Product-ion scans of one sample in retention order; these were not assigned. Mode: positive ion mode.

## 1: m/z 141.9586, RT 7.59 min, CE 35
# very strong
98.053
# weak
114.011

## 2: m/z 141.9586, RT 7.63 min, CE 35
# very strong
98.040
# weak
113.986

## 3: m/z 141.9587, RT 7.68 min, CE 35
# very strong
98.004
# weak
114.010

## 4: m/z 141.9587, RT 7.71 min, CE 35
# very strong
98.045
# weak
113.971

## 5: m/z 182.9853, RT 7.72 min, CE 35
# very strong
141.980
# weak
139.117

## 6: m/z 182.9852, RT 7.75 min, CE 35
# very strong
141.992

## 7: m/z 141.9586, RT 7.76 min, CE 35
# very strong
98.024
# weak
114.011

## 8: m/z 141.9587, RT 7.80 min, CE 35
# very strong
98.030
# weak
114.007

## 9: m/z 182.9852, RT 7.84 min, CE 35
# very strong
141.993
# weak
139.010

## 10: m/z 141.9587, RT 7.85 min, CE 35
# very strong
97.999
# medium
114.044

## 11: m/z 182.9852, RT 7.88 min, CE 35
# very strong
141.988
# weak
139.102

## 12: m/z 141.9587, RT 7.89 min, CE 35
# very strong
98.082
# medium
113.966

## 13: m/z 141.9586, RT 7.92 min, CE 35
# very strong
98.036
# medium
114.013

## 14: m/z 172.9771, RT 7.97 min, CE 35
# very strong
126.981 142.980
# strong
131.998
# weak
154.993 128.964

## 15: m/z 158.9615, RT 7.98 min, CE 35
# very strong
97.024
# medium
115.113 118.096 117.038
# weak
128.991 141.061 107.127

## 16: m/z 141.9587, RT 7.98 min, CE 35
# very strong
98.035
# medium
114.029

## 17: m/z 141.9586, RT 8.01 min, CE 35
# very strong
98.008
# weak
113.994

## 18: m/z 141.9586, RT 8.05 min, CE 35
# very strong
98.031
# medium
114.031

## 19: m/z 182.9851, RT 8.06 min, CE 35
# very strong
141.995
# weak
139.053

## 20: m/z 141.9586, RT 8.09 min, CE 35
# very strong
98.031
# weak
113.999

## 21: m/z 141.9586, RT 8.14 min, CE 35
# very strong
98.048
# weak
114.162

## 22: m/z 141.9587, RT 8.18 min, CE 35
# very strong
98.042
# weak
114.012

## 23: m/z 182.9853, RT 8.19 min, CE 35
# very strong
141.995
# weak
139.120

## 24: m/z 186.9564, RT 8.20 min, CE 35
# very strong
145.996
# medium
115.051 143.024 124.990 97.050 163.963
# weak
129.020

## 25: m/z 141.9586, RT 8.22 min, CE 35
# very strong
98.027
# weak
114.109

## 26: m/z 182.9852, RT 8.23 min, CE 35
# very strong
141.965
# weak
139.062

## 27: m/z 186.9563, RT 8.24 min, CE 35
# very strong
145.944
# medium
115.047 142.946 124.989 97.047
# weak
128.976 163.907

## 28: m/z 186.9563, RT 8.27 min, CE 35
# very strong
145.990
# medium
115.087 142.992 125.007 97.005 163.992
# weak
129.045

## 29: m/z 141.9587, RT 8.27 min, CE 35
# very strong
98.018
# weak
114.004

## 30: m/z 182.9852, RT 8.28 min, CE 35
# very strong
141.996
# weak
139.107

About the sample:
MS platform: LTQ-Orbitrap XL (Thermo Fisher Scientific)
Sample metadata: blank or medium control
Project: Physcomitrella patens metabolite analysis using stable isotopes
